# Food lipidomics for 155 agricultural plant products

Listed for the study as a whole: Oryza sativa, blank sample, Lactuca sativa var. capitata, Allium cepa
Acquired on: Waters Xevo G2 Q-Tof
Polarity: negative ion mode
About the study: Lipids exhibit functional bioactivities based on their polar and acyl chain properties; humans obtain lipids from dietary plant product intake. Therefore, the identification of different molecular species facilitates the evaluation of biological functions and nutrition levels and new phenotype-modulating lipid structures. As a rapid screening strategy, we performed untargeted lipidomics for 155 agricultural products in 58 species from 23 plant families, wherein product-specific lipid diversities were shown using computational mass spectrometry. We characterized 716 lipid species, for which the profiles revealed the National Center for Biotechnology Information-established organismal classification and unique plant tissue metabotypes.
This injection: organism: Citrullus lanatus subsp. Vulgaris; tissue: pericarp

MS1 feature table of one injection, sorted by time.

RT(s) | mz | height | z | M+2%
381 | 868.600 | 2.1e2 | - | -
381 | 146.964 | 2.0e2 | - | -
381 | 938.533 | 1.9e2 | - | -
382 | 757.680 | 4.0e2 | 1 | -
382 | 1058.761 | 2.7e2 | - | -
382 | 148.052 | 2.3e2 | - | -
382 | 101.933 | 1.7e2 | - | -
382 | 136.050 | 3.1e2 | - | -
382 | 808.639 | 1.9e2 | - | -
382 | 1057.777 | 4.3e2 | - | -
382 | 221.846 | 2.6e2 | - | -
382 | 134.033 | 2.0e2 | - | -
382 | 1031.768 | 1.9e2 | - | -
382 | 160.839 | 1.9e2 | - | -
382 | 744.650 | 5.8e2 | - | -
382 | 717.628 | 4.7e2 | - | -
382 | 1018.757 | 4.1e2 | - | -
382 | 322.712 | 2.3e2 | - | -
383 | 748.639 | 4.3e2 | - | -
383 | 871.627 | 3.6e2 | - | -
383 | 718.616 | 3.2e2 | - | -
383 | 1017.758 | 3.1e2 | - | -
383 | 695.478 | 1.7e2 | - | -
383 | 1055.760 | 5.4e2 | - | -
383 | 159.978 | 2.3e2 | - | -
384 | 107.027 | 2.8e2 | - | -
384 | 669.442 | 2.7e2 | - | -
384 | 710.677 | 2.5e2 | - | -
384 | 1056.777 | 5.5e2 | - | -
384 | 144.924 | 1.9e2 | - | -
384 | 872.651 | 3.4e2 | - | -
385 | 1057.766 | 2.2e2 | - | -
385 | 1008.772 | 4.8e2 | - | -
385 | 1441.913 | 3.4e2 | 1 | -
385 | 1041.752 | 1.9e2 | - | -
385 | 139.009 | 1.8e2 | - | -
385 | 1103.721 | 5.5e2 | - | -
385 | 257.815 | 4.2e2 | - | -
385 | 671.467 | 4.0e2 | 1 | -
386 | 868.598 | 2.5e2 | - | -
